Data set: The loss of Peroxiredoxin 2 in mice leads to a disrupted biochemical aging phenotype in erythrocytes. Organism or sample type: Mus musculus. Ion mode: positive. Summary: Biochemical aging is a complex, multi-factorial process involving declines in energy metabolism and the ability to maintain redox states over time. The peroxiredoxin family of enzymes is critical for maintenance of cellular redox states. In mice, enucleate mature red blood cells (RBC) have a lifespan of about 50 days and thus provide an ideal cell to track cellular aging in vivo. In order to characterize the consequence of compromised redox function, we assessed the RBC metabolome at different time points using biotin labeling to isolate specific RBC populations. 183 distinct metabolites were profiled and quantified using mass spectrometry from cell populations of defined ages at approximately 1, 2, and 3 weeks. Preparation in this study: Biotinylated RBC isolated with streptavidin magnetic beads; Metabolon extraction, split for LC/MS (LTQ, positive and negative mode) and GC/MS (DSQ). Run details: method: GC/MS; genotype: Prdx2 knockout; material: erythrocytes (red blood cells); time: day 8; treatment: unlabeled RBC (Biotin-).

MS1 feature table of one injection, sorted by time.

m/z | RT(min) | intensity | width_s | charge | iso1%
205.1 | 17.55 | 1.8e5 | 4 | - | -
355.2 | 17.55 | 1.4e5 | 5 | - | -
190.4 | 17.55 | 1.4e5 | 2 | - | -
339.5 | 17.55 | 8.8e4 | 2 | - | -
324.7 | 17.55 | 8.1e4 | 4 | - | -
325.4 | 17.56 | 1.3e5 | 3 | - | -
197.2 | 17.56 | 9.1e4 | 1 | - | -
253.1 | 17.56 | 8.2e4 | 1 | - | -
265.0 | 17.56 | 1.6e5 | 4 | - | -
279.8 | 17.56 | 1.1e5 | 4 | - | -
356.3 | 17.56 | 8.4e4 | 3 | 1 | 23
131.0 | 17.56 | 7.0e4 | 1 | - | -
149.3 | 17.57 | 7.7e4 | 2 | - | -
132.6 | 17.57 | 1.3e5 | 1 | - | -
219.1 | 17.57 | 8.4e4 | 2 | - | -
91.0 | 17.57 | 7.1e4 | 1 | - | -
280.4 | 17.58 | 1.3e5 | 2 | - | -
96.8 | 17.58 | 1.1e5 | 1 | - | -
356.9 | 17.58 | 7.3e4 | 1 | - | -
59.1 | 17.58 | 1.1e5 | 4 | 1 | 9
210.1 | 17.58 | 8.1e4 | 7 | - | -
78.0 | 17.59 | 7.5e4 | 2 | - | -
95.3 | 17.59 | 7.2e4 | 3 | - | -
326.3 | 17.60 | 1.4e5 | 2 | - | -
205.7 | 17.60 | 2.5e5 | 2 | - | -
430.0 | 17.60 | 9.9e4 | 2 | - | -
251.1 | 17.60 | 9.6e4 | 3 | - | -
177.4 | 17.61 | 7.0e4 | 2 | - | -
72.3 | 17.62 | 2.8e5 | 2 | - | -
267.1 | 17.62 | 2.0e5 | 7 | - | -
340.4 | 17.62 | 9.1e4 | 6 | - | -
253.1 | 17.62 | 7.6e4 | 3 | - | -
96.4 | 17.62 | 1.3e5 | 2 | - | -
326.9 | 17.63 | 2.1e5 | 2 | - | -
135.1 | 17.63 | 1.2e5 | 3 | - | -
204.0 | 17.63 | 7.9e4 | 2 | - | -
326.0 | 17.63 | 7.3e4 | 6 | - | -
279.3 | 17.64 | 9.4e4 | 1 | - | -
266.6 | 17.64 | 7.4e4 | 2 | - | -
354.9 | 17.64 | 1.5e5 | 1 | - | -
